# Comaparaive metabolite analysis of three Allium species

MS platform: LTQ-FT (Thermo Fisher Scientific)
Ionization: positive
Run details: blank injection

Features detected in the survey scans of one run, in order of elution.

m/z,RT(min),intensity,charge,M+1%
391.109,43.45,1.0e5,-,-
379.039,43.51,1.1e5,-,-
235.181,43.54,6.0e5,-,-
391.109,43.57,9.3e4,-,-
235.181,43.59,6.4e5,-,-
463.131,43.65,5.2e5,-,-
390.112,43.65,1.7e5,-,-
465.128,43.65,1.0e5,1,16
236.185,43.68,7.7e4,-,-
391.109,43.74,9.9e4,-,-
390.112,43.83,1.6e5,-,-
464.131,43.89,1.3e5,-,-
235.181,44.06,5.8e5,1,17
465.128,44.06,1.1e5,-,-
810.903,44.06,1.0e5,-,-
540.948,44.06,9.0e4,-,-
390.112,44.09,1.8e5,-,-
235.181,44.12,7.2e5,-,-
235.181,44.18,5.9e5,1,13
380.034,44.25,2.2e5,-,-
235.181,44.43,6.9e5,1,2
390.112,44.49,1.7e5,-,-
609.291,44.49,1.5e5,-,-
463.131,44.58,5.7e5,1,26
236.184,44.61,1.0e5,-,-
390.112,44.74,1.8e5,-,-
465.128,44.74,1.2e5,-,-
391.109,44.74,1.1e5,-,-
463.124,44.86,7.8e4,-,-
554.177,44.89,1.9e5,-,-
464.131,44.89,1.6e5,-,-
480.158,44.89,9.8e4,-,-
390.112,45.02,2.0e5,-,-
380.033,45.08,2.7e5,-,-
391.109,45.08,1.1e5,-,-
469.355,45.14,7.5e4,-,-
464.131,45.30,1.4e5,-,-
391.109,45.61,1.2e5,-,-
465.128,45.80,1.2e5,1,33
376.039,45.86,7.6e5,-,-
379.039,45.86,1.2e5,-,-
235.181,45.99,7.4e5,-,-
380.033,45.99,2.9e5,1,20
810.401,45.99,1.3e5,-,-
376.040,46.11,8.9e5,-,-
390.112,46.11,2.0e5,-,-
376.040,46.24,7.2e5,-,-
235.181,46.27,7.9e5,1,14
389.112,46.27,6.9e5,-,-
380.033,46.30,2.9e5,-,-
1139.659,46.30,7.7e4,1,73
235.181,46.36,7.5e5,1,15
379.039,46.36,1.3e5,-,-
376.033,46.43,9.5e4,-,-
464.131,46.46,1.8e5,-,-
376.040,46.55,8.2e5,-,-
390.112,46.55,2.0e5,-,-
811.920,46.55,7.9e4,-,-
609.292,46.58,2.0e5,-,-
376.038,46.80,8.2e5,-,-
235.181,46.80,7.9e5,1,10
389.113,46.90,6.0e5,-,-
379.040,46.90,1.1e5,-,-
380.033,46.93,2.8e5,-,-
391.110,46.93,9.8e4,-,-
463.125,46.99,8.9e4,-,-
235.181,47.12,7.0e5,-,-
380.033,47.12,2.8e5,-,-
609.293,47.12,1.9e5,-,-
235.181,47.18,8.4e5,-,-
379.039,47.21,1.4e5,-,-
463.125,47.21,8.2e4,-,-
376.039,47.31,9.3e5,-,-
380.033,47.31,2.9e5,-,-
556.175,47.37,9.0e4,1,22
235.181,47.41,8.3e5,1,14
235.181,47.47,8.1e5,-,-
376.033,47.47,1.0e5,-,-
464.131,47.53,2.0e5,-,-
235.181,47.56,8.3e5,1,15
380.033,47.62,3.0e5,-,-
236.184,47.65,1.3e5,-,-
379.039,47.75,1.3e5,-,-
235.181,47.78,8.3e5,-,-
235.181,47.91,9.2e5,1,12
555.177,47.91,9.9e4,-,-
568.193,47.91,9.8e4,-,-
537.151,47.97,3.4e5,1,30
537.143,47.97,6.8e4,-,-
235.181,48.10,9.1e5,1,13
379.039,48.16,1.4e5,-,-
380.034,48.26,3.0e5,-,-
376.039,48.29,1.0e6,-,-
235.181,48.29,9.3e5,-,-
554.178,48.29,2.5e5,-,-
235.181,48.45,9.0e5,1,14
463.132,48.48,7.5e5,-,-
235.181,48.61,9.7e5,1,13
463.126,48.61,1.1e5,-,-
463.138,48.70,6.8e4,-,-
376.039,48.74,1.0e6,-,-
465.129,48.77,1.4e5,-,-
539.148,48.87,7.2e4,-,-
380.033,48.90,3.3e5,1,18
236.184,48.96,1.4e5,-,-
1101.700,48.96,1.0e5,-,-
464.132,49.02,2.2e5,-,-
379.039,49.15,1.6e5,-,-
378.029,49.18,6.7e4,-,-
235.181,49.25,1.1e6,-,-
379.039,49.41,1.7e5,1,9
378.029,49.41,7.1e4,-,-
235.181,49.44,1.0e6,-,-
380.033,49.51,3.4e5,1,20
376.039,49.54,1.2e6,-,-
235.181,49.54,1.0e6,-,-
380.033,49.86,3.5e5,-,-
1102.704,49.86,7.2e4,-,-
686.190,49.92,1.2e5,-,-
667.166,50.02,8.2e4,1,38
685.190,50.08,2.6e5,-,-
463.126,50.08,8.4e4,1,35
381.037,50.08,6.8e4,-,-
376.039,50.11,1.2e6,-,-
235.181,50.11,1.0e6,1,15
379.039,50.11,1.7e5,-,-
667.180,50.65,5.5e5,-,-
236.184,50.75,1.6e5,-,-
778.234,50.78,1.6e5,-,-
742.199,50.81,1.5e5,-,-
376.039,50.84,1.3e6,-,-
235.183,50.84,9.4e4,1,20
378.042,50.84,6.7e4,-,-
378.036,50.87,1.1e6,-,-
381.037,50.90,6.8e4,-,-
519.141,50.94,1.6e5,1,15
779.234,50.94,7.6e4,-,-
376.039,50.97,1.3e6,-,-
378.029,50.97,8.6e4,-,-
236.184,51.00,1.6e5,-,-
702.218,51.06,8.6e5,1,43
776.238,51.06,4.6e5,-,-
610.275,51.06,1.7e5,-,-
668.179,51.10,2.1e5,-,-
743.196,51.10,1.1e5,-,-
309.998,51.10,7.1e4,-,-
702.203,51.13,1.3e5,-,-
376.039,51.16,1.3e6,-,-
235.181,51.16,1.2e6,-,-
380.033,51.16,4.2e5,-,-
379.040,51.16,2.2e5,-,-
705.213,51.19,9.9e4,1,37
687.187,51.19,9.8e4,-,-
308.001,51.22,7.2e4,-,-
669.176,51.25,1.6e5,-,-
741.199,51.28,2.8e5,-,-
235.181,51.32,1.1e6,-,-
816.219,51.32,8.8e4,-,-
380.034,51.38,3.8e5,-,-
376.039,51.41,1.3e6,1,9
235.181,51.41,1.1e6,-,-
377.042,51.41,1.6e5,-,-
309.999,51.41,7.8e4,-,-
777.238,51.50,2.5e5,-,-
609.272,51.53,5.3e5,-,-
378.040,51.53,6.9e4,-,-
376.039,51.63,1.3e6,-,-
309.998,51.63,6.9e4,-,-
235.183,51.79,9.8e4,-,-
309.998,51.85,7.8e4,-,-
308.001,51.88,8.2e4,-,-
376.039,51.91,1.3e6,-,-
235.181,51.91,1.1e6,1,13
380.034,51.91,4.2e5,1,17
815.219,51.94,1.3e5,-,-
378.029,51.94,9.0e4,-,-
309.999,52.12,6.8e4,-,-
236.184,52.18,1.5e5,-,-
235.183,52.21,1.0e5,-,-
380.033,52.27,3.8e5,-,-
897.634,52.27,8.8e4,-,-
235.181,52.31,1.1e6,1,14
1123.648,52.40,1.4e5,-,-
379.040,52.43,1.8e5,-,-
723.147,52.49,6.9e4,1,48
378.029,52.55,1.0e5,-,-
236.184,52.58,1.5e5,-,-
381.037,52.58,6.8e4,-,-
309.999,52.64,7.2e4,-,-
379.040,52.70,1.4e5,-,-
235.183,52.73,9.4e4,-,-
376.039,52.85,1.2e6,-,-
235.181,52.88,1.1e6,1,14
378.036,53.01,1.1e6,-,-
380.034,53.13,3.4e5,1,4
791.253,53.16,2.2e5,-,-
378.029,53.16,8.9e4,-,-
235.181,53.19,9.4e5,-,-
309.999,53.25,7.6e4,-,-
1271.742,53.28,1.3e5,-,-
308.002,53.28,6.9e4,-,-
790.253,53.34,3.8e5,-,-
236.184,53.34,1.4e5,-,-
308.001,53.34,7.5e4,-,-
781.192,53.37,7.3e4,-,-
1040.490,53.37,6.7e4,-,-
792.250,53.46,1.5e5,-,-
235.181,53.49,1.0e6,1,2
378.036,53.49,1.0e6,1,17
1125.693,53.49,1.8e5,-,-
797.168,53.49,8.3e4,-,-
716.218,53.52,7.2e4,-,-
716.233,53.73,5.2e5,1,45
380.033,53.79,3.6e5,-,-
236.184,53.79,1.5e5,-,-
1272.745,53.85,1.2e5,-,-
1124.651,53.85,9.5e4,-,-
309.999,53.88,7.0e4,-,-
929.234,53.91,8.0e4,-,-
235.181,53.94,9.9e5,-,-
380.034,53.94,3.5e5,-,-
864.252,54.09,7.4e4,1,55
925.279,54.12,1.1e5,1,79
381.037,54.12,8.1e4,-,-
856.213,54.15,9.1e4,-,-
308.001,54.18,7.6e4,-,-
376.039,54.24,1.3e6,1,12
235.181,54.24,1.1e6,1,15
1123.687,54.24,8.5e5,1,66
609.303,54.24,1.2e5,1,36
309.999,54.24,7.0e4,-,-
378.029,54.28,7.9e4,-,-
938.294,54.31,1.7e5,1,83
864.274,54.37,4.9e5,1,69
924.278,54.37,1.5e5,-,-
872.189,54.37,7.9e4,-,-
930.234,54.37,6.6e4,-,-
378.036,54.43,1.1e6,-,-
871.188,54.46,1.1e5,-,-
940.292,54.46,1.0e5,-,-
1012.315,54.46,7.4e4,-,-
998.298,54.49,7.0e4,-,-
380.035,54.52,3.0e5,-,-
235.181,54.55,1.0e6,-,-
850.258,54.58,3.8e5,1,71
793.251,54.58,7.3e4,-,-
855.212,54.61,1.3e5,-,-
853.255,54.61,8.2e4,-,-
469.356,54.77,6.8e4,-,-
236.184,54.80,1.5e5,-,-
642.214,54.86,2.2e5,-,-
235.183,54.89,1.1e5,-,-
628.198,54.96,4.0e5,1,34
236.185,54.99,1.4e5,-,-
540.940,55.05,1.1e5,-,-
376.029,55.05,7.4e4,-,-
540.613,55.08,4.8e5,3,81
380.033,55.08,4.5e5,1,15
379.039,55.08,2.0e5,-,-
553.596,55.08,8.2e4,-,-
378.039,55.08,7.7e4,-,-
610.294,55.10,7.5e4,-,-
311.995,55.13,1.0e5,-,-
376.040,55.15,8.5e5,-,-
379.040,55.15,1.1e5,-,-
236.185,55.15,1.1e5,-,-
308.001,55.20,6.3e5,-,-
311.001,55.20,8.4e4,-,-
235.181,55.23,8.0e5,-,-
609.261,55.30,2.1e5,-,-
308.001,55.32,8.7e5,-,-
309.998,55.32,8.2e5,-,-
235.181,55.32,5.2e5,-,-
610.285,55.44,1.6e6,1,16
308.002,55.44,1.1e6,1,12
311.995,55.44,4.3e5,1,10
376.039,55.44,2.1e5,-,-
311.001,55.44,1.6e5,-,-
265.954,55.44,1.1e5,-,-
267.951,55.44,1.0e5,-,-
609.241,55.44,7.6e4,1,21
309.998,55.61,7.8e5,1,11
376.038,55.61,8.9e4,-,-
308.002,55.63,6.2e5,-,-
311.996,55.95,2.3e5,-,-
308.002,56.00,5.8e5,1,13
235.181,56.00,3.4e5,-,-
265.954,56.00,7.0e4,-,-
308.002,56.19,4.6e5,-,-
311.001,56.19,8.4e4,-,-
308.002,56.29,5.7e5,-,-
376.038,56.29,9.2e4,-,-
609.261,56.31,2.2e5,-,-
610.294,56.31,8.5e4,-,-
309.998,56.46,6.8e5,1,14
235.181,56.46,3.7e5,1,12
309.004,56.46,8.7e4,-,-
265.954,56.46,7.4e4,-,-
309.998,56.63,5.5e5,-,-
309.998,56.87,6.3e5,1,16
308.002,56.87,5.5e5,-,-
235.181,56.87,3.1e5,1,17
309.998,56.94,5.1e5,-,-
